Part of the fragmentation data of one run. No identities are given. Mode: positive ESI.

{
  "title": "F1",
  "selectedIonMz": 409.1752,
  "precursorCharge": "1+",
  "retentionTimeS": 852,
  "peaks": [[173.5013, 0.19], [173.5195, 0.12], [309.5424, 0.04], [409.1748, 1.00]]
}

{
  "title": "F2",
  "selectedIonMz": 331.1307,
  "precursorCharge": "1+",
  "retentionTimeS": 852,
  "peaks": [[96.7054, 0.05], [98.9837, 0.09], [173.4999, 0.23], [173.5183, 0.15], [175.0150, 1.00], [277.3540, 0.06]]
}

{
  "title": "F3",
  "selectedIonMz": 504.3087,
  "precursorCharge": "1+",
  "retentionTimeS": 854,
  "peaks": [[152.1408, 0.06], [224.0567, 0.05], [332.2941, 1.00], [334.7824, 0.05], [376.2573, 0.06], [430.0397, 0.06], [434.1736, 0.23], [435.1801, 0.07], [467.3415, 0.05], [483.9976, 0.06], [497.0587, 0.05]]
}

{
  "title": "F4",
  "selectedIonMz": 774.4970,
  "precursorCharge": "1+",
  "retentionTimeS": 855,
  "peaks": [[398.2411, 0.40], [399.2443, 1.00], [400.2470, 0.92], [400.7177, 0.15], [401.2487, 0.39]]
}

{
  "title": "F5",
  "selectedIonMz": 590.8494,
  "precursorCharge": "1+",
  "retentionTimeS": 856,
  "peaks": [[293.1861, 0.05], [302.1860, 0.11], [376.2589, 1.00], [377.2622, 0.12], [403.2211, 0.06], [403.7220, 0.09], [404.2220, 0.04], [432.1787, 0.99], [433.1824, 0.13], [450.1893, 0.21]]
}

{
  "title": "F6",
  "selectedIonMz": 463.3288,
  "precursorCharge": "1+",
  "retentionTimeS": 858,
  "peaks": [[88.0753, 0.12], [88.1119, 0.03], [222.8359, 0.04], [228.2594, 0.03], [302.1859, 0.06], [317.2523, 0.03], [376.2593, 1.00]]
}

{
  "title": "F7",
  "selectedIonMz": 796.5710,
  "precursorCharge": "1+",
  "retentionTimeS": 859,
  "peaks": [[376.2596, 1.00], [385.2289, 0.06], [404.0430, 0.06], [770.7996, 0.06]]
}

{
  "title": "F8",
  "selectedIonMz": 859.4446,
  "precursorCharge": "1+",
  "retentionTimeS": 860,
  "peaks": [[134.0403, 0.04], [184.1795, 0.05], [359.0943, 0.05], [368.7146, 0.05], [421.0978, 0.05], [773.4453, 0.16], [815.4556, 1.00], [859.4451, 0.89]]
}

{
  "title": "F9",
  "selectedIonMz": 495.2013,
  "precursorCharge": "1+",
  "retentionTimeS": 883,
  "peaks": [[308.0682, 0.06], [309.0748, 0.23], [311.3797, 0.03], [371.7722, 0.02], [397.7276, 0.02], [435.1809, 0.10], [477.1889, 0.02], [495.2006, 1.00]]
}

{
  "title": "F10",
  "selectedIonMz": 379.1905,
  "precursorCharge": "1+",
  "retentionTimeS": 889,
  "peaks": [[95.0851, 0.60], [119.0846, 1.00], [155.0098, 0.64], [167.9086, 0.28], [185.0938, 0.28], [197.0445, 0.34], [221.8205, 0.26]]
}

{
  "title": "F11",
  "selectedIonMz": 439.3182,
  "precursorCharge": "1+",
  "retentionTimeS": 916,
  "peaks": [[163.1481, 0.04], [189.1635, 0.06], [191.1791, 0.15], [203.1792, 0.16], [205.1947, 0.04], [207.1124, 0.09], [208.1153, 0.12], [209.1185, 0.07], [224.1396, 0.05], [225.1427, 0.05], [226.1441, 0.04], [308.1966, 0.22], [309.1998, 0.68], [310.2025, 1.00], [374.2440, 0.04], [375.2472, 0.13], [376.2498, 0.64], [394.2612, 0.09]]
}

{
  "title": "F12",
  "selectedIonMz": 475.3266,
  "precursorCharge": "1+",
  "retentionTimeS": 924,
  "peaks": [[123.1157, 0.07], [133.8671, 0.05], [186.0430, 0.06], [251.0467, 0.74], [289.2012, 0.06], [307.1095, 1.00], [363.1723, 0.51], [402.3361, 0.19]]
}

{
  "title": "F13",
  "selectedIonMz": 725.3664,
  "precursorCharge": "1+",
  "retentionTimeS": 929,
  "peaks": [[81.5053, 0.05], [91.5425, 0.05], [148.5055, 0.09], [148.5169, 0.11], [173.5039, 0.12], [194.1446, 0.05], [291.9287, 0.07], [725.3663, 1.00]]
}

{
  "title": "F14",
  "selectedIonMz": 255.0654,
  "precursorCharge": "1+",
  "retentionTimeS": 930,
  "peaks": [[83.0853, 0.04], [93.0689, 0.03], [112.0991, 0.04], [113.9409, 0.03], [155.1177, 0.11], [157.0386, 0.03], [255.0649, 1.00]]
}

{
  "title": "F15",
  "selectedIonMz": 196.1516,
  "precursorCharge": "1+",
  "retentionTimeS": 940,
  "peaks": [[80.9998, 0.19], [81.0695, 0.16], [89.0412, 0.04], [91.0569, 1.00], [93.0362, 0.10], [95.0155, 0.13], [96.9948, 0.09], [107.0517, 0.10]]
}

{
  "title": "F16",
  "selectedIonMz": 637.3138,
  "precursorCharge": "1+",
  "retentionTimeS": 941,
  "peaks": [[269.8833, 0.03], [277.8031, 0.03], [292.1513, 0.03], [423.8918, 0.03], [622.2855, 0.16], [637.3133, 1.00]]
}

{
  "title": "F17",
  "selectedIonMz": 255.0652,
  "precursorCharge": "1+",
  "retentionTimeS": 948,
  "peaks": [[84.0884, 0.03], [98.1350, 0.03], [105.1291, 0.03], [131.9657, 0.03], [246.0851, 0.03], [255.0647, 1.00]]
}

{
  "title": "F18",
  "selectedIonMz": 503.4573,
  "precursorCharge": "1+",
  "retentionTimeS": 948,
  "peaks": [[123.1161, 0.31], [364.3208, 0.30], [402.3727, 0.04], [430.3680, 1.00], [503.4576, 0.28]]
}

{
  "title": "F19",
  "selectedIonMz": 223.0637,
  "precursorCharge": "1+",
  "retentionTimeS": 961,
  "peaks": [[86.9888, 0.14], [131.5607, 0.15], [173.4969, 0.40], [173.5161, 1.00], [209.0109, 0.24]]
}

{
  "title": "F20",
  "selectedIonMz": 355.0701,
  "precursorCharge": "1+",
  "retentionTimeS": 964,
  "peaks": [[91.0568, 0.56], [109.1004, 0.06], [135.1374, 0.03], [227.9843, 0.03], [268.9777, 0.21], [285.0095, 1.00], [303.0199, 0.15], [308.8985, 0.04], [339.3584, 0.04]]
}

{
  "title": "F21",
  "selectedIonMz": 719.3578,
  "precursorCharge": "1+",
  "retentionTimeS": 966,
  "peaks": [[83.0602, 0.04], [189.8467, 0.03], [239.0458, 0.07], [337.0236, 0.39], [393.0866, 0.39], [469.1179, 0.21], [525.1805, 0.86], [581.2428, 1.00], [603.0433, 0.03]]
}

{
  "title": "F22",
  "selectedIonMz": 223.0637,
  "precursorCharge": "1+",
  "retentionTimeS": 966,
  "peaks": [[92.5423, 0.12], [107.5753, 0.12], [109.0745, 0.16], [166.3584, 0.13], [173.4893, 0.14], [173.5028, 1.00], [173.5200, 0.67], [209.0116, 0.37]]
}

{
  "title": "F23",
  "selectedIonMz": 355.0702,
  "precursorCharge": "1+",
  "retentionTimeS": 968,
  "peaks": [[91.0568, 0.50], [266.9997, 0.04], [268.9778, 0.24], [285.0094, 1.00], [303.0198, 0.09]]
}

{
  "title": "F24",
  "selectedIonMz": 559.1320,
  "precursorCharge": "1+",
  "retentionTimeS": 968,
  "peaks": [[123.1165, 0.07], [132.9642, 0.05], [288.0099, 0.05], [420.3861, 0.09], [460.0298, 0.04], [486.4313, 0.30], [559.1321, 1.00]]
}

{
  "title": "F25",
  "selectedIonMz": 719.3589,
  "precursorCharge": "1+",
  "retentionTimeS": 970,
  "peaks": [[140.9449, 0.04], [239.0471, 0.07], [263.7869, 0.05], [336.8298, 0.05], [337.0240, 0.37], [393.0871, 0.46], [469.1171, 0.20], [524.4896, 0.05], [525.1802, 0.79], [581.2425, 1.00]]
}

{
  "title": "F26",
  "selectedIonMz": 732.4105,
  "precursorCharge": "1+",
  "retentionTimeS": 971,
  "peaks": [[135.0800, 1.00], [173.0959, 0.47], [184.0731, 0.08], [191.1062, 0.95], [209.1171, 0.13], [325.1794, 0.32], [350.9872, 0.07], [428.3070, 0.08], [457.2346, 0.11], [475.2471, 0.07], [562.4851, 0.08]]
}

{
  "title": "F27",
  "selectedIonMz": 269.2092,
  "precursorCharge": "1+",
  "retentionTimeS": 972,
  "peaks": [[128.0794, 0.10], [226.0619, 0.72], [254.0572, 1.00]]
}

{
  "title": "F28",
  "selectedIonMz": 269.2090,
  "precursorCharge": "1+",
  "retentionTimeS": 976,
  "peaks": [[112.1291, 0.13], [226.0620, 0.79], [254.0571, 1.00]]
}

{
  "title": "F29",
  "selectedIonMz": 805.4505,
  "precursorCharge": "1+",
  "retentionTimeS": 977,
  "peaks": [[135.0799, 1.00], [173.0960, 0.25], [191.1060, 0.10], [209.1168, 0.27], [265.7057, 0.05], [325.1797, 0.27], [396.7471, 0.06], [457.2389, 0.17]]
}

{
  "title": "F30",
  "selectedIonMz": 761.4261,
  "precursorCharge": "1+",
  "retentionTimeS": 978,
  "peaks": [[107.0488, 0.04], [135.0799, 1.00], [173.0956, 0.18], [184.0728, 0.28], [185.0757, 0.03], [191.1059, 0.05], [209.1167, 0.11], [237.1480, 0.24], [325.1796, 0.32], [457.2382, 0.08]]
}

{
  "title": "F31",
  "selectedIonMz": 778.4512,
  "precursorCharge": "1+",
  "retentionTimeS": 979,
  "peaks": [[107.0488, 0.05], [135.0800, 1.00], [173.0960, 0.17], [184.0732, 0.06], [191.1058, 0.10], [209.1165, 0.13], [231.7683, 0.03], [237.1484, 0.33], [298.9709, 0.03], [325.1795, 0.49], [457.2350, 0.09], [681.2486, 0.03]]
}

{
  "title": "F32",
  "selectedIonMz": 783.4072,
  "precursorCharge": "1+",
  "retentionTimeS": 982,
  "peaks": [[85.3328, 0.04], [86.2670, 0.05], [173.5103, 0.50], [184.0730, 1.00], [185.0769, 0.08], [783.4073, 0.49]]
}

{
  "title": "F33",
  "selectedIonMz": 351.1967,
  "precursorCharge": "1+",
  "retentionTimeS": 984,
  "peaks": [[159.1338, 0.20], [177.1805, 0.22], [181.0806, 0.21], [308.1550, 0.30], [312.2150, 0.23], [326.1635, 0.34], [328.1793, 1.00], [346.1914, 0.52]]
}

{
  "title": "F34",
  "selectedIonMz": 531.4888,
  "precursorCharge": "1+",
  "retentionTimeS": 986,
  "peaks": [[123.1162, 0.31], [392.3522, 0.28], [430.4036, 0.03], [458.3992, 1.00], [458.4748, 0.03], [531.4885, 0.26]]
}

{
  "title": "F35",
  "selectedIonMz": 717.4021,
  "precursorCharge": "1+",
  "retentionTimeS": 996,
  "peaks": [[176.2055, 0.03], [281.7127, 0.03], [284.9748, 0.03], [555.3502, 0.38], [672.9273, 0.03], [717.4030, 1.00]]
}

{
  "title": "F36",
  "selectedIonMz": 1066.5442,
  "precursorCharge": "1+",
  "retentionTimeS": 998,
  "peaks": [[215.9822, 0.05], [310.1679, 0.05], [313.2734, 0.03], [328.1797, 0.27], [346.1904, 0.14], [384.2063, 0.04], [454.1393, 0.03], [454.2115, 1.00]]
}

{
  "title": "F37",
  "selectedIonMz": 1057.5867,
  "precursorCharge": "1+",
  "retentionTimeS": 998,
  "peaks": [[301.2116, 0.07], [437.2011, 0.06], [438.8037, 0.06], [491.2687, 0.06], [533.2705, 0.17], [534.2722, 0.13], [551.2796, 1.00], [551.3682, 0.04], [552.2832, 0.96], [941.1695, 0.06]]
}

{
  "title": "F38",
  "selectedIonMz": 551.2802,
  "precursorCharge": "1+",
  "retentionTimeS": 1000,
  "peaks": [[160.9815, 0.28], [205.0260, 0.05], [251.0514, 0.06], [255.0446, 0.07], [299.2664, 0.06], [301.2108, 0.31], [386.9388, 0.06], [491.2576, 0.14], [533.2699, 0.22], [551.2805, 1.00]]
}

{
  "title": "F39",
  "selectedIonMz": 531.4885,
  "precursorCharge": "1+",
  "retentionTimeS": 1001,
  "peaks": [[123.1161, 0.30], [392.3521, 0.29], [458.3992, 1.00], [531.4883, 0.29]]
}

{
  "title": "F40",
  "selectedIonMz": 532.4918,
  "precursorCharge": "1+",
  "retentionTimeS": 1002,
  "peaks": [[80.0455, 0.04], [93.0108, 0.05], [106.1130, 0.05], [123.1164, 0.48], [394.3678, 0.30], [460.4130, 1.00]]
}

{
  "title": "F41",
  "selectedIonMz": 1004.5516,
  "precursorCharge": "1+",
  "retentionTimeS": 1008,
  "peaks": [[135.0800, 1.00], [173.0959, 0.20], [209.1168, 0.81], [225.9518, 0.05], [251.1630, 0.06], [325.1798, 0.36], [487.1222, 0.05], [493.2587, 0.11], [697.3561, 0.07]]
}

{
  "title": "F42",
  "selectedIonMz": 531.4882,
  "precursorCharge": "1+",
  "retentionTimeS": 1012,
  "peaks": [[123.1161, 0.28], [392.3520, 0.28], [458.3993, 1.00], [531.4884, 0.27]]
}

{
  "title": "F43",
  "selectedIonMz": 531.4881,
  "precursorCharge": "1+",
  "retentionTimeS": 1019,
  "peaks": [[123.1160, 0.29], [297.7770, 0.03], [392.3516, 0.25], [458.3987, 1.00], [531.4877, 0.28]]
}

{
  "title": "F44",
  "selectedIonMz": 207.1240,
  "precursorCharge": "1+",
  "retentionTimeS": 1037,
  "peaks": [[92.9477, 0.04], [93.9454, 0.07], [98.9611, 0.03], [102.9558, 0.09], [111.9562, 0.05], [115.9636, 1.00], [116.9613, 0.41], [116.9712, 0.71], [117.9748, 0.28], [133.9742, 0.30], [134.9722, 0.48], [139.9880, 0.04], [152.9828, 0.04], [157.9884, 0.04]]
}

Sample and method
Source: Sorghum bicolor
Instrument: Orbitrap Fusion
Study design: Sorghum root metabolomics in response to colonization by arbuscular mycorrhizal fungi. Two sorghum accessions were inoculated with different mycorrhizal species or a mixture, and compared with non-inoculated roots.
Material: root
Strain: accession PI56
Method: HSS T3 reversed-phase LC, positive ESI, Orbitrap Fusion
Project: Sorghum Root Metabolomics
Tags: Sorghum, root, plant
